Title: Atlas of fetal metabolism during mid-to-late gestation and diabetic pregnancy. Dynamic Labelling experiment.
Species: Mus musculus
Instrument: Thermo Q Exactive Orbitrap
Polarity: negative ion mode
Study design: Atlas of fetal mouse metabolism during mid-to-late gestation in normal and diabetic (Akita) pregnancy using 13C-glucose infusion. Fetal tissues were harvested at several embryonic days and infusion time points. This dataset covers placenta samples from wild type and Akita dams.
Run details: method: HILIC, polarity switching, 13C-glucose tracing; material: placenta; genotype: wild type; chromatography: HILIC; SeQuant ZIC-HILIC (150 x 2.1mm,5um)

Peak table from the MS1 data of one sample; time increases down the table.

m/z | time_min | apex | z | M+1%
266.1499 | 0.27 | 6.9e3 | - | -
567.7982 | 0.32 | 8.8e3 | - | -
125.8986 | 0.32 | 6.8e3 | - | -
97.0392 | 0.38 | 9.7e3 | - | -
292.1905 | 0.38 | 6.6e3 | - | -
802.7370 | 0.43 | 8.8e3 | - | -
221.1168 | 0.43 | 8.6e3 | - | -
113.0228 | 0.43 | 7.6e3 | - | -
207.1376 | 0.49 | 7.7e3 | - | -
108.0439 | 0.49 | 7.6e3 | - | -
560.8107 | 0.55 | 1.1e4 | - | -
241.0706 | 0.60 | 9.5e3 | - | -
108.0201 | 0.60 | 9.1e3 | - | -
384.8919 | 0.60 | 8.6e3 | - | -
198.0766 | 0.60 | 7.1e3 | - | -
167.0520 | 0.66 | 2.0e4 | - | -
331.8921 | 0.66 | 1.0e4 | - | -
638.9007 | 0.66 | 8.6e3 | - | -
177.0766 | 0.71 | 8.9e3 | - | -
155.0891 | 0.71 | 8.0e3 | - | -
210.1120 | 0.71 | 7.7e3 | - | -
340.2015 | 0.71 | 6.7e3 | - | -
532.9369 | 0.77 | 8.9e3 | - | -
135.0547 | 0.77 | 7.6e3 | - | -
115.0496 | 0.77 | 7.5e3 | - | -
162.0292 | 0.77 | 7.4e3 | - | -
167.0520 | 0.83 | 2.1e4 | - | -
135.0660 | 0.83 | 8.4e3 | - | -
172.0603 | 0.83 | 8.1e3 | - | -
774.7244 | 0.83 | 7.6e3 | - | -
181.0854 | 0.83 | 6.2e3 | - | -
641.7732 | 0.88 | 9.3e3 | - | -
150.0293 | 0.88 | 7.9e3 | - | -
103.0384 | 0.88 | 7.6e3 | - | -
166.0642 | 0.88 | 6.9e3 | - | -
234.1565 | 0.88 | 6.4e3 | - | -
215.0546 | 0.94 | 8.2e3 | - | -
608.7861 | 0.94 | 7.8e3 | - | -
155.0333 | 0.94 | 7.7e3 | - | -
94.9820 | 0.99 | 9.2e3 | - | -
188.0914 | 0.99 | 7.1e3 | - | -
151.0747 | 0.99 | 6.4e3 | - | -
145.0854 | 0.99 | 6.0e3 | - | -
359.8688 | 1.05 | 8.7e3 | - | -
138.0543 | 1.05 | 7.2e3 | - | -
330.9981 | 1.05 | 6.8e3 | - | -
109.0279 | 1.05 | 6.7e3 | - | -
564.7876 | 1.11 | 2.1e4 | - | -
149.0453 | 1.11 | 8.8e3 | - | -
132.8662 | 1.11 | 7.7e3 | - | -
195.0495 | 1.11 | 6.8e3 | - | -
173.1167 | 1.11 | 6.6e3 | - | -
297.8864 | 1.17 | 1.1e4 | - | -
475.9315 | 1.17 | 1.0e4 | - | -
694.7555 | 1.17 | 7.5e3 | - | -
246.8966 | 1.22 | 1.6e5 | - | -
180.9246 | 1.22 | 8.5e4 | - | -
248.8937 | 1.22 | 5.1e4 | - | -
114.9346 | 1.22 | 3.9e4 | - | -
118.9501 | 1.22 | 2.6e4 | - | -
776.7161 | 1.22 | 1.2e4 | - | -
816.7073 | 1.22 | 1.0e4 | - | -
670.7516 | 1.22 | 1.0e4 | - | -
647.8669 | 1.22 | 7.4e3 | - | -
286.8892 | 1.28 | 9.9e4 | - | -
246.0558 | 1.28 | 7.4e4 | - | -
288.8863 | 1.28 | 3.4e4 | - | -
182.9217 | 1.28 | 3.0e4 | - | -
354.8573 | 1.28 | 2.9e4 | - | -
460.8212 | 1.28 | 1.6e4 | - | -
369.9678 | 1.28 | 1.3e4 | - | -
435.9390 | 1.28 | 1.2e4 | - | -
344.8473 | 1.28 | 9.3e3 | - | -
140.9320 | 1.28 | 9.3e3 | - | -
76.9574 | 1.28 | 8.8e3 | - | -
120.9471 | 1.28 | 8.6e3 | - | -
108.0203 | 1.28 | 7.9e3 | - | -
352.8604 | 1.34 | 9.0e4 | - | -
392.8529 | 1.34 | 7.3e4 | - | -
458.8242 | 1.34 | 4.9e4 | - | -
295.8893 | 1.34 | 3.1e4 | - | -
196.0635 | 1.34 | 3.0e4 | - | -
248.0528 | 1.34 | 2.8e4 | - | -
74.9604 | 1.34 | 2.3e4 | - | -
94.9235 | 1.34 | 2.2e4 | - | -
224.0114 | 1.34 | 2.2e4 | - | -
189.9250 | 1.34 | 2.1e4 | - | -
335.8819 | 1.34 | 2.0e4 | - | -
401.8531 | 1.34 | 1.8e4 | - | -
220.9172 | 1.34 | 1.3e4 | - | -
604.7803 | 1.34 | 1.2e4 | - | -
198.8908 | 1.34 | 1.0e4 | - | -
500.8125 | 1.34 | 1.0e4 | - | -
85.9578 | 1.34 | 9.8e3 | - | -
186.0767 | 1.34 | 9.5e3 | - | -
541.9032 | 1.34 | 8.6e3 | - | -
226.0084 | 1.34 | 8.2e3 | - | -
566.7850 | 1.34 | 8.1e3 | - | -
118.8981 | 1.34 | 8.1e3 | - | -
191.9220 | 1.34 | 7.6e3 | - | -
306.8523 | 1.34 | 7.6e3 | - | -
441.8452 | 1.34 | 6.5e3 | - | -
92.9265 | 1.40 | 3.3e4 | - | -
498.8165 | 1.40 | 2.5e4 | - | -
83.9607 | 1.40 | 2.5e4 | - | -
394.8493 | 1.40 | 2.4e4 | - | -
198.9528 | 1.40 | 1.5e4 | - | -
329.9757 | 1.40 | 1.4e4 | - | -
158.9426 | 1.40 | 1.3e4 | - | -
238.8834 | 1.40 | 1.2e4 | - | -
581.8956 | 1.40 | 7.8e3 | - | -
884.5333 | 1.57 | 1.7e5 | - | -
838.5570 | 1.57 | 1.1e5 | - | -
225.1845 | 1.63 | 2.1e5 | - | -
295.2264 | 1.63 | 1.2e5 | - | -
241.0709 | 1.63 | 1.1e5 | - | -
772.5237 | 1.63 | 8.9e4 | - | -
283.2759 | 1.63 | 7.4e4 | - | -
417.1779 | 1.63 | 2.6e4 | - | -
269.1384 | 1.68 | 1.4e5 | - | -
213.1481 | 1.68 | 1.2e5 | - | -
183.1374 | 1.68 | 9.3e4 | - | -
767.5380 | 1.68 | 7.9e4 | - | -
774.5392 | 1.68 | 6.7e4 | 1 | 57
742.5362 | 1.68 | 6.6e4 | - | -
227.1639 | 1.68 | 5.3e4 | - | -
750.5403 | 1.68 | 5.1e4 | - | -
698.5548 | 1.74 | 2.1e5 | 1 | 42
890.5514 | 1.74 | 1.2e5 | - | -
169.1218 | 1.74 | 9.8e4 | - | -
249.1480 | 1.74 | 7.8e4 | - | -
700.5680 | 1.74 | 6.7e4 | - | -
285.2064 | 1.74 | 5.9e4 | - | -
864.5355 | 1.74 | 5.4e4 | - | -
134.8929 | 1.74 | 4.8e4 | - | -
308.2589 | 1.79 | 2.0e5 | - | -
119.0485 | 1.79 | 1.6e5 | - | -
223.0269 | 1.79 | 1.6e5 | - | -
816.5350 | 1.79 | 1.5e5 | 1 | 42
239.0587 | 1.79 | 1.3e5 | - | -
894.5821 | 1.79 | 1.2e5 | 1 | 61
200.1277 | 1.79 | 1.2e5 | - | -
355.1657 | 1.79 | 1.2e5 | - | -
156.1013 | 1.79 | 1.1e5 | - | -
143.0697 | 1.79 | 1.1e5 | - | -
145.0490 | 1.79 | 8.7e4 | - | -
892.5658 | 1.79 | 7.3e4 | - | -
211.1325 | 1.79 | 7.1e4 | - | -
826.5568 | 1.79 | 6.6e4 | - | -
173.1166 | 1.79 | 5.8e4 | - | -
386.1803 | 1.79 | 5.5e4 | - | -
281.1741 | 1.79 | 5.4e4 | - | -
125.0954 | 1.79 | 3.5e4 | - | -
312.2531 | 1.83 | 2.0e5 | - | -
148.9509 | 1.83 | 1.7e5 | - | -
616.4690 | 1.83 | 1.7e5 | 1 | 40
171.1010 | 1.83 | 1.5e5 | - | -
415.1376 | 1.83 | 1.2e5 | - | -
159.1010 | 1.83 | 1.0e5 | - | -
283.1897 | 1.83 | 9.5e4 | - | -
141.0905 | 1.83 | 8.5e4 | - | -
84.8411 | 1.83 | 7.1e4 | - | -
614.4525 | 1.83 | 6.3e4 | - | -
331.1899 | 1.83 | 6.2e4 | - | -
333.2057 | 1.83 | 4.5e4 | - | -
227.0911 | 1.83 | 3.3e4 | - | -
139.0748 | 1.83 | 2.8e4 | - | -
151.0384 | 1.89 | 1.4e5 | - | -
165.0177 | 1.89 | 7.7e4 | - | -
142.0857 | 1.89 | 4.1e4 | - | -
149.0591 | 1.94 | 1.6e5 | - | -
157.0854 | 1.94 | 1.2e5 | - | -
155.0697 | 1.94 | 9.3e4 | - | -
99.0436 | 1.94 | 8.5e4 | - | -
183.1010 | 1.94 | 8.1e4 | - | -
365.2315 | 1.94 | 8.1e4 | - | -
199.0962 | 1.94 | 5.3e4 | - | -
153.0904 | 1.94 | 3.6e4 | - | -
381.2020 | 1.99 | 1.1e5 | - | -
482.1174 | 1.99 | 8.7e4 | - | -
170.0806 | 1.99 | 6.7e4 | - | -
113.0592 | 1.99 | 5.3e4 | - | -
107.0486 | 1.99 | 4.2e4 | - | -
201.0754 | 1.99 | 4.0e4 | - | -
213.0756 | 1.99 | 3.9e4 | - | -
236.1039 | 1.99 | 2.4e4 | - | -
171.9588 | 2.04 | 1.9e5 | - | -
93.0330 | 2.04 | 1.5e5 | - | -
237.9308 | 2.04 | 1.5e5 | - | -
185.1167 | 2.04 | 1.4e5 | - | -
169.1217 | 2.04 | 1.3e5 | - | -
128.0337 | 2.04 | 1.3e5 | - | -
347.2211 | 2.04 | 1.2e5 | - | -
123.0547 | 2.04 | 1.0e5 | - | -
209.0893 | 2.04 | 9.8e4 | - | -
102.0626 | 2.04 | 9.2e4 | - | -
74.0232 | 2.04 | 9.0e4 | - | -
99.0071 | 2.04 | 9.0e4 | - | -
140.0700 | 2.04 | 7.2e4 | - | -
127.0748 | 2.04 | 5.8e4 | - | -
159.0647 | 2.04 | 5.5e4 | - | -
187.0961 | 2.04 | 5.5e4 | - | -
199.0597 | 2.04 | 5.5e4 | - | -
215.0911 | 2.04 | 5.2e4 | - | -
143.0332 | 2.04 | 5.1e4 | - | -
112.0388 | 2.04 | 4.0e4 | - | -
226.1069 | 2.04 | 3.9e4 | - | -
174.0213 | 2.04 | 3.3e4 | - | -
187.0598 | 2.04 | 3.2e4 | - | -
111.0436 | 2.04 | 2.9e4 | - | -
440.8582 | 2.10 | 2.0e5 | - | -
506.8294 | 2.10 | 1.1e5 | - | -
612.7932 | 2.10 | 1.0e5 | - | -
343.8946 | 2.10 | 1.0e5 | - | -
268.9232 | 2.10 | 9.9e4 | - | -
347.8839 | 2.10 | 9.3e4 | - | -
367.8800 | 2.10 | 7.3e4 | - | -
824.7214 | 2.10 | 7.0e4 | - | -
194.9043 | 2.10 | 6.7e4 | - | -
191.0812 | 2.10 | 5.9e4 | - | -
144.9737 | 2.10 | 5.3e4 | - | -
121.0327 | 2.10 | 5.2e4 | - | -
99.9242 | 2.10 | 3.1e4 | - | -
172.9563 | 2.16 | 1.1e5 | - | -
377.9809 | 2.16 | 8.6e4 | - | -
240.0838 | 2.16 | 8.5e4 | - | -
154.9457 | 2.16 | 8.2e4 | - | -
546.8219 | 2.16 | 6.3e4 | - | -
146.0806 | 2.16 | 5.3e4 | - | -
483.9446 | 2.16 | 5.2e4 | - | -
325.1060 | 2.16 | 3.6e4 | - | -
166.0454 | 2.16 | 3.3e4 | - | -
262.0660 | 2.16 | 3.0e4 | - | -
118.0493 | 2.16 | 2.4e4 | - | -
178.0528 | 2.16 | 2.2e4 | - | -
241.0716 | 2.16 | 2.1e4 | - | -
168.0801 | 2.16 | 1.9e4 | - | -
192.1014 | 2.16 | 1.4e4 | - | -
434.8530 | 2.16 | 1.3e4 | - | -
148.0496 | 2.21 | 2.6e4 | - | -
141.9221 | 2.21 | 2.0e4 | - | -
212.9565 | 2.21 | 1.4e4 | - | -
188.0701 | 2.21 | 1.2e4 | - | -
172.0601 | 2.21 | 1.1e4 | - | -
194.0113 | 2.27 | 1.6e5 | 1 | 6
109.0279 | 2.27 | 5.0e4 | - | -
290.0278 | 2.27 | 2.9e4 | - | -
74.9892 | 2.27 | 2.7e4 | - | -
166.0469 | 2.27 | 2.4e4 | - | -
125.0228 | 2.27 | 1.7e4 | - | -
158.0442 | 2.27 | 1.5e4 | - | -
231.0761 | 2.27 | 1.4e4 | - | -
197.0215 | 2.27 | 1.3e4 | - | -
136.9413 | 2.27 | 1.1e4 | - | -
177.0211 | 2.32 | 6.0e4 | - | -
196.0636 | 2.32 | 2.2e4 | - | -
192.0321 | 2.32 | 1.8e4 | - | -
222.0756 | 2.32 | 1.6e4 | - | -
125.8987 | 2.32 | 1.5e4 | - | -
337.2004 | 2.32 | 1.3e4 | - | -
227.0553 | 2.32 | 1.1e4 | - | -
114.9346 | 2.38 | 5.5e4 | - | -
203.0182 | 2.38 | 5.2e4 | - | -
123.9004 | 2.38 | 4.8e4 | - | -
132.8662 | 2.38 | 2.3e4 | - | -
168.0565 | 2.38 | 2.1e4 | - | -
332.0573 | 2.38 | 1.6e4 | - | -
134.8634 | 2.38 | 1.2e4 | - | -
394.8495 | 2.38 | 1.2e4 | - | -
200.1722 | 2.38 | 1.2e4 | - | -
221.0804 | 2.38 | 1.1e4 | - | -
401.8534 | 2.38 | 1.1e4 | - | -
377.1402 | 2.38 | 1.1e4 | - | -
114.9565 | 2.38 | 1.0e4 | - | -
202.0494 | 2.44 | 1.4e5 | - | -
124.9898 | 2.44 | 1.2e5 | - | -
352.8603 | 2.44 | 4.8e4 | - | -
96.9586 | 2.44 | 3.0e4 | - | -
116.9328 | 2.44 | 2.5e4 | - | -
458.8242 | 2.44 | 2.3e4 | - | -
248.0529 | 2.44 | 2.2e4 | - | -
296.0808 | 2.44 | 1.2e4 | - | -
162.0294 | 2.44 | 1.1e4 | - | -
144.0551 | 2.44 | 1.1e4 | - | -
96.9911 | 2.44 | 9.4e3 | - | -
141.0541 | 2.44 | 9.0e3 | - | -
286.8892 | 2.49 | 6.5e4 | - | -
392.8528 | 2.49 | 3.7e4 | - | -
248.8937 | 2.49 | 3.1e4 | - | -
198.0393 | 2.49 | 3.0e4 | - | -
182.9218 | 2.49 | 2.0e4 | - | -
295.8892 | 2.49 | 1.7e4 | - | -
354.8572 | 2.49 | 1.6e4 | - | -
417.1777 | 2.49 | 1.5e4 | - | -
118.9501 | 2.49 | 1.4e4 | - | -
329.9757 | 2.49 | 1.3e4 | - | -
498.8164 | 2.49 | 1.2e4 | - | -
447.2075 | 2.49 | 1.2e4 | - | -
108.0439 | 2.49 | 9.3e3 | - | -
241.0816 | 2.55 | 6.2e4 | - | -
277.0583 | 2.55 | 5.0e4 | - | -
180.9246 | 2.55 | 4.7e4 | - | -
288.8863 | 2.55 | 2.1e4 | - | -
279.0554 | 2.55 | 2.0e4 | - | -
263.0637 | 2.55 | 1.8e4 | - | -
83.9607 | 2.55 | 1.4e4 | - | -
369.9677 | 2.55 | 1.1e4 | - | -
435.9391 | 2.55 | 1.1e4 | - | -
475.9315 | 2.55 | 9.3e3 | - | -
164.9847 | 2.61 | 5.7e4 | - | -
246.0559 | 2.61 | 5.4e4 | - | -
205.0339 | 2.61 | 3.3e4 | - | -
133.9900 | 2.61 | 1.8e4 | - | -
92.9265 | 2.61 | 1.8e4 | - | -
189.9250 | 2.61 | 1.3e4 | - | -
94.9235 | 2.61 | 1.3e4 | - | -
74.9604 | 2.61 | 1.1e4 | - | -
246.8966 | 2.67 | 9.6e4 | - | -
226.0470 | 2.67 | 2.6e4 | - | -
224.0115 | 2.67 | 2.3e4 | - | -
158.0594 | 2.67 | 1.5e4 | - | -
189.9696 | 2.67 | 1.4e4 | - | -
149.0339 | 2.67 | 1.3e4 | - | -
261.0427 | 2.72 | 1.8e4 | - | -
227.9958 | 2.72 | 1.7e4 | - | -
156.0108 | 2.72 | 1.4e4 | - | -
146.0708 | 2.72 | 1.2e4 | - | -
146.9854 | 2.72 | 1.2e4 | - | -
146.0343 | 2.72 | 1.1e4 | - | -
242.1747 | 2.72 | 9.6e3 | - | -
151.0497 | 2.78 | 5.9e4 | - | -
136.0057 | 2.78 | 1.9e4 | - | -
153.9927 | 2.78 | 1.6e4 | - | -
122.0231 | 2.78 | 1.5e4 | - | -
83.0123 | 2.78 | 1.1e4 | - | -
179.0334 | 2.84 | 5.1e4 | - | -
107.0486 | 2.84 | 4.1e4 | - | -
208.0271 | 2.84 | 3.6e4 | - | -
163.0166 | 2.84 | 1.4e4 | - | -
136.9898 | 2.84 | 1.2e4 | - | -
195.0318 | 2.84 | 9.4e3 | - | -
113.0340 | 2.89 | 6.9e4 | - | -
154.9969 | 2.89 | 4.3e4 | - | -
252.0865 | 2.89 | 3.5e4 | - | -
119.0486 | 2.89 | 3.4e4 | - | -
168.9976 | 2.89 | 1.8e4 | - | -
155.0446 | 2.95 | 1.6e5 | - | -
132.0108 | 2.95 | 1.6e5 | - | -
185.0551 | 2.95 | 3.9e4 | - | -
211.0144 | 2.95 | 3.7e4 | - | -
111.0548 | 2.95 | 2.6e4 | - | -
232.9963 | 2.95 | 2.1e4 | - | -
191.0739 | 2.95 | 1.3e4 | - | -
96.9833 | 2.95 | 1.3e4 | - | -
419.0618 | 2.95 | 1.2e4 | - | -
386.1800 | 2.95 | 1.2e4 | - | -
121.0643 | 2.95 | 1.2e4 | - | -
331.2658 | 2.95 | 1.2e4 | - | -
129.0176 | 3.01 | 9.0e4 | - | -
265.0399 | 3.01 | 1.7e4 | - | -
184.0599 | 3.01 | 1.6e4 | - | -
163.0699 | 3.01 | 1.6e4 | - | -
153.0654 | 3.01 | 1.2e4 | - | -
224.0817 | 3.01 | 1.0e4 | - | -
139.9739 | 3.01 | 9.6e3 | - | -
202.0709 | 3.01 | 8.7e3 | - | -
88.0388 | 3.06 | 9.9e4 | - | -
227.0657 | 3.06 | 9.4e4 | - | -
187.9983 | 3.06 | 7.9e4 | - | -
180.0320 | 3.06 | 6.3e4 | - | -
263.0428 | 3.06 | 4.1e4 | - | -
133.0488 | 3.06 | 3.5e4 | - | -
255.0875 | 3.06 | 2.5e4 | - | -
227.9909 | 3.06 | 2.0e4 | - | -
215.1021 | 3.06 | 1.9e4 | - | -
180.0398 | 3.06 | 1.8e4 | - | -
164.0006 | 3.06 | 1.8e4 | - | -
126.9033 | 3.06 | 1.7e4 | - | -
100.0388 | 3.06 | 1.6e4 | - | -
135.0282 | 3.06 | 1.3e4 | - | -
110.9741 | 3.11 | 1.5e5 | - | -
117.0176 | 3.11 | 1.0e5 | - | -
189.0024 | 3.11 | 5.2e4 | - | -
238.0857 | 3.11 | 3.4e4 | - | -
231.0432 | 3.11 | 3.2e4 | - | -
193.0805 | 3.11 | 2.7e4 | - | -
261.0536 | 3.11 | 2.4e4 | - | -
174.0544 | 3.11 | 2.4e4 | - | -
215.0659 | 3.11 | 2.1e4 | - | -
188.0548 | 3.11 | 1.9e4 | - | -
284.0875 | 3.11 | 1.8e4 | - | -
190.0163 | 3.11 | 1.5e4 | - | -
95.0235 | 3.11 | 1.4e4 | - | -
307.1649 | 3.11 | 1.2e4 | - | -
222.9901 | 3.17 | 5.3e4 | - | -
249.0479 | 3.17 | 3.1e4 | - | -
208.0600 | 3.17 | 1.7e4 | - | -
260.9276 | 3.17 | 1.4e4 | - | -
178.0163 | 3.22 | 1.7e5 | - | -
163.0383 | 3.22 | 8.9e4 | - | -
